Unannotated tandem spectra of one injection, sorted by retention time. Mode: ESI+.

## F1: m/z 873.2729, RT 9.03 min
m/z (Th)	RA (%)
873.264	100
786.597	41
184.075	8
856.688	7
59.064	5
855.712	4
772.587	4
617.525	3
856.741	2
575.496	2
813.128	2
185.079	1
770.460	1
688.632	1
617.474	1
813.418	1
813.656	1
811.443	1

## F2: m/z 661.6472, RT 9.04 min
m/z (Th)	RA (%)
626.611	100
661.648	15
360.351	8
346.336	6
644.619	3

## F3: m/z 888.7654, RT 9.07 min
m/z (Th)	RA (%)
853.725	100
888.758	73
597.488	14
575.503	10
573.484	5
571.476	5
591.493	4
577.516	4
871.732	4
835.715	4
601.514	3
599.507	2
589.477	2
590.492	2

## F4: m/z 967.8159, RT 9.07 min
m/z (Th)	RA (%)
967.810	100
184.074	12
685.560	2
880.714	1
909.734	1
932.718	1
685.583	1
907.599	1

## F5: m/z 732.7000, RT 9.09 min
m/z (Th)	RA (%)
732.695	100
88.112	14
370.355	9
184.074	6
371.359	5
369.350	4
697.573	3
646.641	1
435.381	1
337.273	1
715.601	1
357.066	1
697.667	1
547.342	1
664.678	1
714.607	1
697.603	1
715.684	1
368.340	1
547.326	1
431.085	1
697.536	1
674.648	1
591.555	1
646.672	1
282.056	1
264.265	1
645.584	1

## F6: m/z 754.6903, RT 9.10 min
m/z (Th)	RA (%)
754.681	100
551.501	25
88.113	17
523.470	11
495.448	2
481.383	2
737.603	2
719.593	2
577.534	1
719.619	1
577.508	1
264.269	1
102.127	1
613.551	1
571.486	1
672.629	1
736.742	1
718.704	1
737.696	1
667.687	1
653.663	1
639.575	1

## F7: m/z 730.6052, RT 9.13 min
m/z (Th)	RA (%)
369.352	100
730.598	66
695.576	18
367.339	7
327.233	4
161.132	2
203.181	2
287.277	2
433.369	2

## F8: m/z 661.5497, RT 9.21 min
m/z (Th)	RA (%)
643.638	100
369.351	85
661.549	35
293.210	15
292.299	14
293.306	12
641.619	8
361.356	6
278.286	5
362.359	5
363.358	4
189.163	3
640.628	3
243.219	3
287.275	3
642.634	3
161.133	3
147.119	2
279.287	2
273.259	2

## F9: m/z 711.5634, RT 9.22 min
m/z (Th)	RA (%)
711.563	100
369.350	14
370.356	11
343.230	9
412.348	8
438.366	6
578.529	5
411.344	4
437.361	4
524.470	3
693.647	2
606.557	2
693.701	2
494.423	2
648.567	1
550.483	1
709.332	1
409.327	1
577.513	1
466.383	1
523.475	1
522.449	1
676.617	1
496.435	1
325.206	1
440.373	1
367.330	1
135.121	1

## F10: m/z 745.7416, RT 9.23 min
m/z (Th)	RA (%)
745.743	100
88.113	52
88.079	2
687.557	2
184.075	1

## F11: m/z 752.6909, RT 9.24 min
m/z (Th)	RA (%)
88.114	100
74.099	15
361.273	11
611.537	6
750.278	3
734.693	3
392.289	3
711.521	2

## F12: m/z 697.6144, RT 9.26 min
m/z (Th)	RA (%)
370.354	100
369.352	76
662.614	30
638.157	11
398.373	9
680.580	9
293.210	9
311.221	8
339.288	8
312.223	6
582.539	6
680.562	6
294.217	6
161.133	4
147.119	3
397.365	3
165.163	3
340.286	3
695.382	2
695.422	2
135.120	2
580.534	2
189.161	2

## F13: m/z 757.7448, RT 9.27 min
m/z (Th)	RA (%)
757.734	100
697.585	35
100.112	17
337.239	13
338.244	12
184.072	6
398.297	6
696.575	3
282.275	3
697.551	3
100.123	2
503.102	2
502.526	2
263.259	2
369.347	2
739.673	2
722.492	2
637.539	2

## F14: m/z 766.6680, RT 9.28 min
m/z (Th)	RA (%)
766.668	100
681.619	17
88.113	14
749.607	4
102.130	3
707.506	3
184.075	2
679.690	2
661.665	2
625.522	1
704.596	1
493.403	1
578.500	1
468.396	1
748.690	1
509.373	1
177.166	1
371.095	1
749.748	1
161.128	1
600.527	1
491.392	1
462.374	1

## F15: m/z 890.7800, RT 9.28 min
m/z (Th)	RA (%)
855.742	100
890.773	93
577.515	32
599.503	24
573.483	16
617.503	8
837.736	8
873.748	7
616.502	6
591.491	6
576.507	5
261.223	5
592.500	5
575.502	5
593.505	5
603.530	3
590.484	3
601.514	3
243.212	2

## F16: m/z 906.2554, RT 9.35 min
m/z (Th)	RA (%)
906.254	100
429.088	18
355.070	14
341.016	5
281.051	5
221.084	3
503.103	2
295.100	2
889.208	2
415.032	1
400.979	1
577.122	1
369.122	1
903.383	1
489.037	1
623.508	1
889.679	1
207.031	1
889.254	1
147.068	1
326.963	1
651.147	1
267.000	1
577.498	1

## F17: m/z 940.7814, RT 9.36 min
m/z (Th)	RA (%)
940.785	100
905.751	39
603.533	18
577.519	7
623.505	5
923.764	5
649.517	4
311.236	2
641.508	2
601.512	2
625.510	2
579.521	2
575.511	2
621.491	1
339.289	1
617.513	1
619.516	1
643.529	1
285.221	1
617.488	1
880.641	1
887.721	1
905.829	1
922.741	1

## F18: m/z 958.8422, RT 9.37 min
m/z (Th)	RA (%)
958.835	100
647.501	30
941.720	8
88.114	7
613.481	4
605.552	3
649.520	3
623.500	3
923.778	2
337.272	1
639.485	1
955.725	1
905.747	1

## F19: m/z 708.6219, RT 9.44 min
m/z (Th)	RA (%)
708.619	100
369.351	25
367.339	13
411.362	11
88.114	9
691.592	9
667.243	8
295.225	7
607.381	6
393.343	5
673.605	5
370.346	5
691.696	4
691.576	4
690.635	4
691.448	4
593.520	3
371.351	3
593.559	2
277.210	2
370.363	2
691.652	2
663.453	2
593.495	2
411.341	1
147.115	1
139.145	1
59.063	1

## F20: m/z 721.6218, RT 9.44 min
m/z (Th)	RA (%)
721.620	100
580.538	17
606.557	6
59.063	5
704.734	4
661.540	4
451.228	4
634.522	4
663.576	3
369.334	3
521.460	3
719.158	2
439.383	2
616.170	1
331.172	1
469.189	1

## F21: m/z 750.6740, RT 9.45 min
m/z (Th)	RA (%)
750.664	100
549.487	35
88.113	12
477.392	7
479.413	6
451.383	4
505.422	3
563.496	3
521.455	2
493.426	2
577.515	2
591.531	1
715.609	1
561.489	1
491.407	1
535.475	1

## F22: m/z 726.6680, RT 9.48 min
m/z (Th)	RA (%)
726.665	100
481.425	12
509.459	10
467.410	8
88.113	5
453.396	4
523.471	4
709.621	3
495.435	3
667.506	1
685.453	1
439.382	1
537.481	1
523.441	1
691.629	1
326.315	1
398.396	1
369.349	1
325.314	1

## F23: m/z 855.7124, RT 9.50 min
m/z (Th)	RA (%)
855.712	100
770.637	18
59.063	3
600.509	2
795.627	2
566.512	1
184.073	1
852.917	1
599.502	1
577.510	1
557.451	1
852.955	1
838.647	1
837.766	1
768.583	1
685.541	1
537.483	1
819.645	1
795.550	1

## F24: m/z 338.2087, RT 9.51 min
m/z (Th)	RA (%)
338.210	100
88.115	37
255.146	26
254.190	21
321.246	19
255.135	18
84.084	14
237.124	11
104.996	9
236.127	9
170.090	9
102.131	7
101.115	7
209.127	6
86.102	5
279.088	5
278.183	5
102.136	4
212.138	4
195.068	4
195.078	3
320.231	3

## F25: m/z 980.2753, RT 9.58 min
m/z (Th)	RA (%)
980.274	100
429.088	14
503.106	11
355.070	9
281.051	9
963.724	8
341.018	4
221.085	4
415.036	2
963.249	2
295.104	2
207.032	1
369.120	1
655.492	1
147.065	1
291.232	1
266.999	1

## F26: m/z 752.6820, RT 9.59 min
m/z (Th)	RA (%)
752.676	100
453.393	14
535.469	14
479.407	14
493.424	12
507.438	12
577.519	10
481.422	9
563.501	6
88.113	6
467.409	5
549.485	5
521.458	3
509.451	3
465.389	2
495.440	1
537.484	1
735.643	1
591.525	1
361.266	1
735.494	1

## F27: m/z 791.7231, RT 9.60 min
m/z (Th)	RA (%)
494.426	100
574.489	78
518.427	67
576.503	63
493.424	59
492.410	54
546.458	53
602.520	50
520.444	47
496.441	43
774.665	41
517.423	31
573.484	26
491.409	25
495.440	25
519.437	25
545.455	24
548.474	24
575.497	24
522.458	15
601.515	15
756.656	12
547.470	10
521.456	7
604.539	6
550.490	5
261.220	5
263.238	4

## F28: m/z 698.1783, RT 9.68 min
m/z (Th)	RA (%)
638.152	100
698.177	46
594.166	19
521.147	10
656.155	4
521.126	4
656.183	3
401.338	3

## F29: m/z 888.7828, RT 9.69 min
m/z (Th)	RA (%)
577.509	100
576.506	94
871.727	42
575.502	33
615.488	5
579.527	3
603.529	3
614.481	3
578.519	2
589.475	2
601.517	2
88.113	2
574.484	2
853.728	2

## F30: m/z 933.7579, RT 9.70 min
m/z (Th)	RA (%)
933.765	100
848.676	24
59.064	3
897.696	2
916.716	1
889.674	1
851.703	1

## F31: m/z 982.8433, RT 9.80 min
m/z (Th)	RA (%)
982.832	100
900.707	43
897.690	15
965.719	10
88.113	10
924.706	6
899.718	3
924.734	3
923.673	3
965.777	2
445.368	2
355.072	2
923.638	1

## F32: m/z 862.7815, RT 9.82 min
m/z (Th)	RA (%)
862.774	100
575.502	29
88.114	25
577.517	20
603.532	10
549.487	9
845.717	4
589.484	2
551.505	2
547.473	1
563.467	1
313.276	1
860.015	1

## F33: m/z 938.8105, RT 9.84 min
m/z (Th)	RA (%)
938.803	100
627.532	14
88.114	12
921.751	6
603.534	5
601.519	5
577.518	3
629.544	2
625.522	2
549.487	2
623.500	1
639.493	1
903.748	1
575.502	1
339.291	1
615.499	1
651.537	1
617.511	1
547.477	1

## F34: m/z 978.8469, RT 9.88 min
m/z (Th)	RA (%)
102.129	100
943.802	28
925.783	27
943.771	16
961.800	12
893.734	12
597.476	10
673.494	8
88.114	7
925.819	6
893.670	6
851.701	6
637.463	5
961.836	5
101.111	5
961.706	5

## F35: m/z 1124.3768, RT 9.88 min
m/z (Th)	RA (%)
88.113	100
850.700	25
1089.858	14
900.707	13
184.071	10
1106.600	9
1080.688	5
1020.603	4

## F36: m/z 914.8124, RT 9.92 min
m/z (Th)	RA (%)
914.805	100
603.534	51
88.114	23
601.518	21
897.752	13
615.499	3
599.504	3

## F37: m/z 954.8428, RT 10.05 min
m/z (Th)	RA (%)
954.840	100
102.129	22
355.069	4
371.102	4
356.071	3
357.068	3
372.103	3
937.728	2
429.088	2
373.099	2
281.052	2
341.016	2
445.120	2
447.117	2
446.122	2
88.113	2
431.081	1
430.088	1
282.054	1
342.019	1
267.001	1
283.051	1
343.014	1
358.071	1
432.095	1
847.549	1
223.064	1
448.117	1

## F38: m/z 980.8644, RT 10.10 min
m/z (Th)	RA (%)
980.856	100
102.129	22
963.718	7
601.512	1
625.519	1
88.111	1
430.381	1
291.229	1
945.821	1
429.366	1

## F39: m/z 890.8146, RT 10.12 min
m/z (Th)	RA (%)
890.806	100
577.518	22
88.113	19
579.533	9
873.748	6
575.499	4
603.530	4
605.550	2
617.510	1
591.497	1
589.489	1

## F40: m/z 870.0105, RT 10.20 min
m/z (Th)	RA (%)
265.272	100
571.474	90
588.588	57
852.705	55
852.791	55
573.490	41
264.267	38
237.233	36
598.506	35
575.501	34
524.471	32
252.267	30
782.594	26
598.477	23
580.531	23
88.110	21
116.141	20
552.518	11

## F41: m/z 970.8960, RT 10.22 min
m/z (Th)	RA (%)
88.113	100
89.116	19
116.143	15
904.741	6
845.538	6
671.458	4
935.686	3
651.550	3

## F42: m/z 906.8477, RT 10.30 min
m/z (Th)	RA (%)
906.842	100
102.129	43
60.084	1
577.516	1

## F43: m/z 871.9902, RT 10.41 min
m/z (Th)	RA (%)
572.572	100
573.504	46
784.584	44
598.588	41
854.831	40
574.496	38
574.595	38
549.493	32
574.478	27
853.918	26
577.504	24
597.484	22
572.459	22
598.500	21
576.505	19
601.506	17
598.476	17
591.525	16
575.501	16
250.261	14
853.757	13
604.518	11
599.507	11
264.265	11
573.466	11
550.518	11
88.111	6
600.504	6

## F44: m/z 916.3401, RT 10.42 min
m/z (Th)	RA (%)
916.337	100
611.878	52
612.885	47
613.891	20
610.872	5
614.892	2

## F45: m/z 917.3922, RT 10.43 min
m/z (Th)	RA (%)
612.884	100
613.891	63
611.877	12
614.893	6

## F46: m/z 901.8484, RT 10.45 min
m/z (Th)	RA (%)
602.520	100
628.537	97
604.536	94
884.775	79
601.517	68
603.533	62
600.506	58
578.522	42
599.503	34
606.552	29
577.519	25
627.534	21
866.767	15
605.550	14
576.506	9
552.507	9
339.290	8
551.504	6
575.504	5
340.293	5
263.237	5
898.919	5
289.253	4
265.252	4
261.221	3
630.551	3
313.275	3
883.860	2

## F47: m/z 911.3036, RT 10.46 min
m/z (Th)	RA (%)
911.307	100
603.536	36
602.522	35
604.536	32
608.855	30
611.878	26
601.520	20
606.845	19
609.867	14
628.545	13
829.736	13
600.504	10
884.793	10
577.506	10
605.555	10
578.537	9
627.542	9
607.858	9
612.881	8
606.555	8
901.812	7
610.878	7
577.529	7
606.871	6
607.838	6
576.514	6
599.507	4
563.505	4

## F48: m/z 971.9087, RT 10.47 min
m/z (Th)	RA (%)
88.114	100
89.117	11
846.553	4
968.745	4
100.112	3
954.822	3

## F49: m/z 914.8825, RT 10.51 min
m/z (Th)	RA (%)
615.534	100
617.550	81
601.518	71
897.790	33
627.533	21
603.533	14
591.534	12
589.518	11
629.549	10
896.877	8
599.503	7
634.647	6
632.634	6
605.549	5
879.779	5
641.551	5
587.502	4
613.521	3
650.646	2
577.515	2
339.289	2
263.237	2

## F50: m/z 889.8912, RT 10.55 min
m/z (Th)	RA (%)
871.861	100
592.536	17
590.526	13
615.625	13
264.267	12
602.519	11
616.536	10
589.514	8
881.762	8
591.533	7
265.270	6
576.505	6
614.622	6
578.511	5
615.532	5
604.546	5
601.519	5
872.776	3
575.498	3
603.540	3
588.505	3
577.514	2

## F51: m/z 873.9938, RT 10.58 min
m/z (Th)	RA (%)
576.506	100
600.505	76
575.501	54
856.745	31
574.493	25
599.496	24
856.846	17
574.582	14
573.493	13
786.607	11
601.518	11
602.520	9
578.520	9
577.525	9
261.226	8
576.613	8
616.634	8
856.817	7
600.605	6
838.734	5
856.787	4
601.551	4
578.552	4
576.597	4
578.503	3
265.273	3
266.267	3
551.498	3

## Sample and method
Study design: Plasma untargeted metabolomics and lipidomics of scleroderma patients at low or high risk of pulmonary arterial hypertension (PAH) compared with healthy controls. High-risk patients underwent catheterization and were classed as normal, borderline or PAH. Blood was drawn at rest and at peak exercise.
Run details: run type: pooled QC; method: reversed-phase LC-MS, positive mode, QTOF
Project: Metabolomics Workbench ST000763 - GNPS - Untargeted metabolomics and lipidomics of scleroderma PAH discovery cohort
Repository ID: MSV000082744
